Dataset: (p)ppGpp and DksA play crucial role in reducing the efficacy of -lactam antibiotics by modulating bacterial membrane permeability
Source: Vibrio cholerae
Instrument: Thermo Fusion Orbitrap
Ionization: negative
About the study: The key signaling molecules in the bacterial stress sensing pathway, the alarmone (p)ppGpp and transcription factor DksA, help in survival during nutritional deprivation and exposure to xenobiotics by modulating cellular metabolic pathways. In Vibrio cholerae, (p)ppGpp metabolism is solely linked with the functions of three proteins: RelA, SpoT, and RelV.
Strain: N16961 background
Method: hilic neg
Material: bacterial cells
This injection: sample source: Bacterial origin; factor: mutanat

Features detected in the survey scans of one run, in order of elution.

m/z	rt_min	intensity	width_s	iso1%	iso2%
343.020	4.60	8.7e3	19	-	-
618.701	4.60	7.0e3	18	-	-
690.636	4.60	6.1e3	12	-	-
416.848	4.60	5.7e3	44	-	-
220.083	4.63	2.1e4	39	-	-
614.274	4.63	9.3e3	7	-	-
670.413	4.63	4.9e3	21	-	-
243.006	4.63	4.7e3	11	-	-
280.104	4.66	1.4e4	44	-	-
376.935	4.66	6.7e3	19	-	-
528.135	4.66	6.5e3	7	-	-
649.714	4.66	5.8e3	12	-	-
395.988	4.66	4.8e3	23	-	-
130.051	4.66	4.7e3	14	-	-
298.757	4.66	4.6e3	11	-	-
260.762	4.69	5.3e4	115	-	-
112.896	4.69	5.1e4	115	-	-
316.723	4.69	5.1e4	101	-	-
135.895	4.69	4.0e4	7	-	-
363.120	4.69	4.0e4	7	-	-
345.080	4.69	3.7e4	7	-	-
135.031	4.69	3.3e4	7	-	-
242.790	4.69	3.2e4	96	-	-
135.030	4.69	3.2e4	25	-	-
213.017	4.69	3.0e4	44	-	-
222.968	4.69	2.9e4	7	-	-
410.624	4.69	2.4e4	55	-	-
208.935	4.69	2.3e4	7	-	-
112.897	4.69	2.3e4	85	-	-
554.495	4.69	2.1e4	44	-	-
412.091	4.69	2.1e4	12	-	-
329.153	4.69	1.9e4	48	-	-
262.759	4.69	1.7e4	89	-	-
706.355	4.69	1.7e4	55	-	-
244.787	4.69	1.6e4	82	-	-
414.088	4.69	1.4e4	12	-	-
127.040	4.69	1.3e4	16	-	-
166.860	4.69	1.3e4	18	-	-
394.650	4.69	1.3e4	55	-	-
202.960	4.69	1.2e4	11	-	-
217.119	4.69	1.1e4	19	-	-
412.622	4.69	1.1e4	25	-	-
155.010	4.69	1.0e4	9	-	-
319.059	4.69	9.8e3	11	-	-
170.024	4.69	9.2e3	66	-	-
612.454	4.69	8.9e3	48	-	-
178.037	4.69	7.5e3	78	-	-
302.746	4.69	7.4e3	96	-	-
278.862	4.69	6.7e3	18	-	-
298.752	4.69	6.6e3	46	-	-
598.477	4.69	6.6e3	19	-	-
136.893	4.69	6.5e3	21	-	-
227.140	4.69	5.8e3	30	-	-
489.661	4.69	5.5e3	25	-	-
450.611	4.69	5.4e3	14	-	-
543.854	4.72	7.9e3	23	-	-
710.349	4.72	6.2e3	60	-	-
489.906	4.72	5.5e3	21	-	-
228.064	4.75	2.2e4	43	-	-
214.049	4.75	2.2e4	30	-	-
204.020	4.75	2.1e4	43	-	-
358.014	4.75	1.5e4	27	-	-
144.045	4.75	1.1e4	179	-	-
198.075	4.75	7.3e3	19	-	-
507.877	4.75	7.0e3	23	-	-
285.271	4.75	6.6e3	41	-	-
392.997	4.75	4.9e3	32	-	-
188.046	4.78	8.0e3	53	-	-
340.043	4.78	7.9e3	25	-	-
539.859	4.78	7.0e3	23	-	-
689.722	4.78	6.8e3	27	-	-
577.815	4.78	6.5e3	21	-	-
584.594	4.78	6.1e3	12	-	-
146.046	4.81	2.8e4	7	-	-
230.067	4.81	2.1e4	16	-	-
602.157	4.81	1.4e4	23	-	-
149.045	4.81	1.2e4	27	-	-
160.061	4.81	8.9e3	9	-	-
216.036	4.81	8.6e3	25	-	-
602.566	4.81	6.7e3	9	-	-
273.002	4.84	4.6e4	9	-	-
174.978	4.84	3.2e4	11	-	-
302.841	4.84	3.1e4	12	-	-
257.028	4.84	2.6e4	9	-	-
192.949	4.84	2.6e4	11	-	-
400.111	4.84	2.2e4	12	-	-
378.770	4.84	1.8e4	12	-	-
279.858	4.84	1.7e4	16	-	-
217.971	4.84	1.7e4	11	-	-
304.838	4.84	1.7e4	14	-	-
201.997	4.84	1.5e4	12	-	-
450.706	4.84	1.5e4	12	-	-
454.700	4.84	1.5e4	12	-	-
376.773	4.84	1.4e4	12	-	-
340.814	4.84	1.3e4	14	-	-
526.636	4.84	1.3e4	14	-	-
338.817	4.84	1.3e4	11	-	-
264.885	4.84	1.2e4	16	-	-
510.661	4.84	1.2e4	12	-	-
512.659	4.84	1.2e4	11	-	-
528.633	4.84	1.2e4	11	-	-
216.945	4.84	1.1e4	12	-	-
436.729	4.84	1.0e4	18	-	-
266.882	4.84	9.6e3	9	-	-
252.952	4.84	8.5e3	9	-	-
380.768	4.84	8.3e3	14	-	-
434.732	4.84	8.1e3	9	-	-
281.855	4.84	7.9e3	11	-	-
235.919	4.84	7.6e3	14	-	-
306.835	4.84	6.9e3	9	-	-
312.869	4.84	6.8e3	9	-	-
586.591	4.84	6.4e3	9	-	-
524.638	4.84	5.7e3	9	-	-
228.908	4.87	3.7e4	12	-	-
338.110	4.87	2.2e4	11	-	-
277.861	4.87	2.0e4	14	-	-
238.937	4.87	1.8e4	9	-	-
452.703	4.87	1.7e4	14	-	-
230.905	4.87	1.4e4	11	-	-
286.867	4.87	1.4e4	14	-	-
212.934	4.87	1.1e4	11	-	-
176.975	4.87	1.1e4	12	-	-
362.797	4.87	1.0e4	12	-	-
474.044	4.87	8.3e3	7	-	-
288.864	4.87	7.7e3	11	-	-
600.568	4.87	7.2e3	11	-	-
241.884	4.87	6.8e3	7	-	-
414.747	4.87	6.4e3	11	-	-
547.977	4.87	6.1e3	11	-	-
686.477	4.87	5.8e3	57	-	-
660.524	4.87	4.9e3	7	-	-
439.979	4.90	7.3e3	23	-	-
413.976	4.90	6.9e3	25	-	-
581.810	4.90	6.0e3	27	-	-
366.046	4.93	2.0e4	30	-	-
429.950	4.93	1.2e4	27	-	-
746.506	4.93	5.7e3	9	-	-
356.017	4.96	4.0e4	27	-	-
380.062	4.96	2.4e4	28	-	-
393.991	4.96	2.3e4	28	-	-
465.926	4.96	2.2e4	27	-	-
603.150	4.96	2.0e4	25	-	-
503.882	4.96	1.7e4	21	-	-
505.880	4.96	1.6e4	25	-	-
541.856	4.96	1.3e4	11	-	-
469.921	4.96	1.1e4	25	-	-
691.719	4.96	9.8e3	25	-	-
431.947	4.96	9.7e3	27	-	-
283.082	4.96	9.4e3	14	-	-
579.812	4.96	8.5e3	25	-	-
615.789	4.96	7.7e3	18	-	-
99.045	4.96	6.1e3	21	-	-
717.472	4.96	6.0e3	20	-	-
617.786	4.96	5.9e3	23	-	-
839.584	4.96	5.5e3	19	-	-
487.908	4.96	5.4e3	19	-	-
173.004	4.96	5.2e3	23	-	-
187.072	4.99	5.4e4	7	-	-
164.839	4.99	3.8e4	7	-	-
391.994	4.99	3.3e4	28	-	-
467.924	4.99	2.5e4	25	-	-
93.009	4.99	5.5e3	78	-	-
164.035	4.99	4.7e3	50	-	-
514.673	5.02	7.9e3	12	-	-
104.954	5.02	4.8e3	14	-	-
221.022	5.05	1.1e4	13	-	-
166.037	5.05	4.9e3	9	-	-
194.906	5.05	4.8e3	29	-	-
370.867	5.08	2.8e4	13	-	-
298.931	5.08	2.3e4	13	-	-
372.864	5.08	2.1e4	13	-	-
444.799	5.08	1.5e4	13	-	-
356.890	5.08	9.8e3	13	-	-
140.986	5.08	9.4e3	216	-	-
207.028	5.08	9.2e3	13	-	-
504.755	5.08	9.2e3	11	-	-
596.659	5.08	8.5e3	9	-	-
260.975	5.08	8.3e3	13	-	-
428.825	5.08	7.2e3	7	-	-
416.848	5.08	5.9e3	21	-	-
506.753	5.08	5.9e3	7	-	-
296.934	5.11	5.2e4	13	-	-
258.978	5.11	2.5e4	13	-	-
280.960	5.11	1.6e4	13	-	-
446.797	5.11	1.5e4	13	-	-
354.893	5.11	1.4e4	11	-	-
520.729	5.11	1.3e4	13	-	-
284.971	5.11	9.5e3	14	-	-
522.726	5.11	9.1e3	11	-	-
594.662	5.11	8.7e3	11	-	-
518.732	5.11	8.5e3	9	-	-
201.124	5.11	8.1e3	9	-	-
578.688	5.11	7.4e3	11	-	-
374.861	5.11	7.0e3	9	-	-
430.823	5.11	6.9e3	11	-	-
178.943	5.11	6.6e3	55	-	-
414.850	5.11	4.7e3	18	-	-
145.050	5.14	4.1e4	13	-	-
106.041	5.14	1.2e4	62	-	-
126.056	5.14	6.6e3	9	-	-
127.015	5.14	5.0e3	14	-	-
136.892	5.17	4.8e4	14	-	-
204.034	5.17	2.8e4	13	-	-
150.042	5.17	1.8e4	13	-	-
310.994	5.17	1.2e4	27	-	-
538.521	5.17	1.2e4	25	-	-
179.842	5.17	7.7e3	41	-	-
157.863	5.17	7.1e3	30	-	-
221.843	5.17	6.5e3	27	-	-
256.822	5.17	5.7e3	7	-	-
194.956	5.17	5.1e3	11	-	-
318.720	5.20	3.4e4	94	-	-
406.630	5.20	3.3e4	27	-	-
408.627	5.20	3.3e4	14	-	-
466.585	5.20	1.8e4	29	-	-
128.892	5.20	1.6e4	11	-	-
130.889	5.20	1.5e4	9	-	-
542.515	5.20	1.5e4	18	-	-
404.633	5.20	1.5e4	16	-	-
186.829	5.20	1.5e4	13	-	-
96.922	5.20	1.4e4	20	-	-
468.582	5.20	1.2e4	16	-	-
172.842	5.20	1.1e4	13	-	-
174.839	5.20	1.1e4	9	-	-
168.914	5.20	1.1e4	46	-	-
157.908	5.20	1.0e4	7	-	-
219.845	5.20	9.9e3	18	-	-
146.867	5.20	9.0e3	11	-	-
612.454	5.20	8.9e3	27	-	-
178.842	5.20	7.9e3	23	-	-
412.622	5.20	7.8e3	13	-	-
144.870	5.20	7.3e3	11	-	-
221.971	5.20	7.2e3	21	-	-
992.103	5.20	6.5e3	23	-	-
258.819	5.20	6.3e3	9	-	-
470.580	5.20	6.0e3	7	-	-
128.999	5.20	5.9e3	9	-	-
156.866	5.20	5.3e3	36	-	-
552.498	5.20	5.0e3	7	-	-
229.030	5.20	4.8e3	32	-	-
259.816	5.23	3.4e4	13	-	-
314.726	5.23	2.4e4	18	-	-
158.847	5.23	2.2e4	14	-	-
166.835	5.23	1.8e4	11	-	-
558.489	5.23	1.7e4	13	-	-
690.381	5.23	1.6e4	85	-	-
540.518	5.23	1.6e4	14	-	-
161.842	5.23	1.5e4	13	-	-
227.033	5.23	1.4e4	37	-	-
193.816	5.23	1.4e4	27	-	-
320.717	5.23	1.3e4	99	-	-
261.893	5.23	1.2e4	29	-	-
143.915	5.23	1.2e4	41	-	-
166.837	5.23	1.2e4	11	-	-
478.565	5.23	1.1e4	14	-	-
155.911	5.23	1.1e4	9	-	-
152.936	5.23	9.4e3	29	-	-
263.890	5.23	9.1e3	29	-	-
185.057	5.23	8.3e3	11	-	-
674.407	5.23	7.8e3	71	-	-
154.869	5.23	7.8e3	44	-	-
618.446	5.23	7.5e3	13	-	-
544.513	5.23	7.5e3	27	-	-
628.428	5.23	7.3e3	16	-	-
177.845	5.23	6.9e3	34	-	-
213.880	5.23	6.8e3	34	-	-
221.852	5.23	6.5e3	36	-	-
388.658	5.23	6.5e3	11	-	-
253.827	5.23	6.3e3	9	-	-
372.690	5.23	6.0e3	55	-	-
176.981	5.23	5.7e3	43	-	-
374.687	5.23	4.7e3	13	-	-
155.866	5.26	3.8e4	48	-	-
299.011	5.26	2.1e4	13	-	-
209.067	5.26	1.4e4	20	-	-
168.858	5.26	1.1e4	117	-	-
159.845	5.26	1.1e4	9	-	-
167.837	5.26	8.9e3	21	-	-
168.832	5.26	8.1e3	11	-	-
215.014	5.26	7.4e3	98	-	-
169.834	5.26	7.1e3	9	-	-
311.100	5.26	6.4e3	16	-	-
246.021	5.26	6.1e3	16	-	-
390.661	5.26	6.0e3	52	-	-
299.866	5.26	5.8e3	16	-	-
972.135	5.26	5.2e3	11	-	-
298.752	5.26	5.0e3	13	-	-
85.004	5.26	4.6e3	53	-	-
146.046	5.29	5.3e4	7	-	-
201.802	5.29	2.9e4	23	-	-
160.844	5.29	1.8e4	30	-	-
221.976	5.29	1.2e4	20	-	-
229.049	5.29	1.2e4	14	-	-
227.140	5.29	1.1e4	7	-	-
372.944	5.29	9.5e3	13	-	-
166.833	5.29	8.5e3	21	-	-
136.863	5.29	8.2e3	68	-	-
258.146	5.29	7.7e3	7	-	-
170.911	5.29	6.7e3	57	-	-
524.544	5.29	5.3e3	11	-	-
764.314	5.29	5.1e3	13	-	-
745.503	5.31	2.0e4	11	-	-
720.491	5.31	1.2e4	25	-	-
378.770	5.31	6.5e3	11	-	-
131.035	5.34	2.3e4	20	-	-
190.952	5.34	1.9e4	12	-	-
228.908	5.34	1.9e4	9	-	-
275.845	5.34	1.8e4	11	-	-
190.933	5.34	1.7e4	11	-	-
217.119	5.34	1.3e4	14	-	-
302.841	5.34	1.3e4	11	-	-
304.838	5.34	9.9e3	11	-	-
452.703	5.34	9.8e3	7	-	-
279.858	5.34	7.5e3	12	-	-
189.088	5.34	6.0e3	9	-	-
450.706	5.34	5.6e3	9	-	-
231.015	5.37	5.2e4	7	-	-
99.009	5.37	3.7e4	14	-	-
172.962	5.37	3.2e4	11	-	-
212.981	5.37	1.8e4	9	-	-
277.842	5.37	1.7e4	9	-	-
262.869	5.37	1.4e4	11	-	-
268.971	5.37	1.4e4	7	-	-
264.866	5.37	1.3e4	7	-	-
300.825	5.37	1.3e4	9	-	-
174.978	5.37	1.2e4	11	-	-
198.965	5.37	1.1e4	11	-	-
226.892	5.37	1.1e4	9	-	-
150.980	5.37	1.1e4	9	-	-
270.986	5.37	1.1e4	7	-	-
297.083	5.37	1.0e4	7	-	-
174.959	5.37	9.9e3	7	-	-
376.755	5.37	9.8e3	7	-	-
526.636	5.37	8.3e3	7	-	-
302.822	5.37	8.2e3	7	-	-
219.855	5.37	7.4e3	29	-	-
402.117	5.37	7.3e3	28	-	-
376.773	5.37	7.1e3	9	-	-
277.861	5.37	6.1e3	11	-	-
324.869	5.37	5.2e3	9	-	-
436.729	5.37	5.2e3	7	-	-
253.093	5.40	3.0e4	16	-	-
218.067	5.40	2.1e4	9	-	-
295.067	5.40	2.0e4	9	-	-
358.199	5.40	1.9e4	11	-	-
977.496	5.40	1.2e4	18	97	-
193.072	5.40	8.9e3	14	-	-
108.021	5.40	7.9e3	131	-	-
374.758	5.40	7.9e3	7	-	-
924.487	5.43	4.8e4	12	114	-
224.166	5.43	7.9e3	76	-	-
92.025	5.43	6.6e3	119	-	-
500.658	5.46	4.0e4	16	55	-
276.989	5.46	3.8e4	9	-	-
91.004	5.46	2.6e4	73	-	-
513.665	5.46	2.6e4	9	-	-
923.000	5.46	2.0e4	11	74	-
514.674	5.46	1.9e4	12	48	-
187.010	5.46	1.7e4	50	-	-
188.972	5.46	8.0e3	66	-	-
978.499	5.46	7.3e3	14	-	-
494.640	5.46	7.1e3	21	-	-
888.969	5.46	6.9e3	12	111	-
191.056	5.46	6.3e3	32	-	-
102.028	5.46	5.3e3	14	-	-
205.083	5.49	2.9e4	11	-	-
477.173	5.49	1.4e4	7	-	-
967.018	5.49	1.0e4	11	-	-
240.952	5.49	8.7e3	37	-	-
261.979	5.49	7.7e3	11	-	-
169.877	5.49	7.2e3	11	-	-
386.666	5.49	6.0e3	50	-	-
296.760	5.49	5.3e3	34	-	-
146.082	5.52	4.6e4	12	-	-
159.077	5.52	3.2e4	11	-	-
522.671	5.52	1.7e4	11	57	-
214.049	5.52	1.6e4	12	-	-
225.062	5.52	1.5e4	14	-	-
134.028	5.52	9.0e3	14	-	-
304.856	5.52	8.6e3	16	-	-
328.901	5.52	8.0e3	30	-	-
296.135	5.52	7.5e3	7	-	-
200.033	5.52	6.2e3	12	-	-
337.055	5.52	5.4e3	9	-	-
136.040	5.52	4.9e3	32	-	-
508.655	5.55	5.3e4	30	41	-
203.056	5.55	3.1e4	9	-	-
113.024	5.55	3.0e4	16	-	-
161.045	5.55	3.0e4	19	-	-
242.052	5.55	2.9e4	12	-	-
232.976	5.55	2.7e4	64	-	-
143.035	5.55	2.7e4	16	-	-
239.077	5.55	2.1e4	14	-	-
314.731	5.55	1.5e4	57	-	-
163.040	5.55	1.3e4	14	-	-
190.004	5.55	9.4e3	11	-	-
388.664	5.55	7.5e3	39	-	-
306.854	5.55	7.5e3	16	-	-
338.930	5.55	7.3e3	23	-	-
356.742	5.55	6.8e3	9	-	-
